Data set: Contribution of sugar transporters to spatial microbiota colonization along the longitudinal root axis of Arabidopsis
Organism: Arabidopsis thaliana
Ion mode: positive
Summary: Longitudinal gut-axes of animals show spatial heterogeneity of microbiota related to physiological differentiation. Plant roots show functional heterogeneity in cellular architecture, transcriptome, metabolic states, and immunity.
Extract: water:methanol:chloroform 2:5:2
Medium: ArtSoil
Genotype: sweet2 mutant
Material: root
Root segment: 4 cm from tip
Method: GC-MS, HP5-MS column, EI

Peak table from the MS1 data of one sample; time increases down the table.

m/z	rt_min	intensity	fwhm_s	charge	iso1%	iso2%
143.0	15.55	3.5e3	2	-	-	-
190.0	15.55	2.4e3	2	-	-	-
220.0	15.55	2.0e3	2	-	-	-
230.0	15.55	1.7e3	2	-	-	-
379.1	15.55	1.3e3	2	1	35	23
407.1	15.55	1.2e3	2	-	-	-
297.1	15.57	2.0e3	3	1	25	-
270.2	15.58	9.5e3	1	-	-	-
221.0	15.58	9.0e3	3	1	24	17
281.0	15.58	4.3e3	3	-	-	-
295.1	15.58	4.3e3	2	1	28	-
369.1	15.58	2.2e3	1	1	37	-
246.1	15.61	1.7e3	2	-	-	-
173.1	15.63	7.5e3	2	-	-	-
241.1	15.63	5.7e3	2	1	29	-
96.0	15.63	5.5e3	2	-	-	-
144.1	15.63	3.9e3	2	-	-	-
153.1	15.63	2.6e3	2	-	-	-
94.0	15.63	1.4e3	2	-	-	-
175.1	15.63	1.4e3	2	-	-	-
114.0	15.63	1.2e3	2	-	-	-
92.1	15.63	1.2e3	2	-	-	-
109.1	15.63	1.0e4	2	-	-	-
85.1	15.63	1.0e4	2	-	-	-
299.2	15.63	1.0e4	1	1	25	9
70.1	15.63	8.9e3	2	-	-	-
227.1	15.63	8.4e3	2	1	24	-
112.1	15.63	8.4e3	2	-	-	-
215.1	15.63	7.2e3	2	-	-	-
188.1	15.63	7.0e3	2	-	-	-
93.1	15.63	6.9e3	2	-	-	-
213.1	15.63	6.8e3	2	1	20	-
157.0	15.63	6.1e3	2	-	-	-
135.1	15.63	6.1e3	2	1	14	29
101.0	15.63	5.8e3	2	-	-	-
115.0	15.63	5.5e3	2	-	-	-
121.1	15.63	5.3e3	2	1	16	-
174.1	15.63	5.2e3	2	-	-	-
195.1	15.63	5.2e3	2	-	-	-
199.1	15.63	5.1e3	2	1	23	-
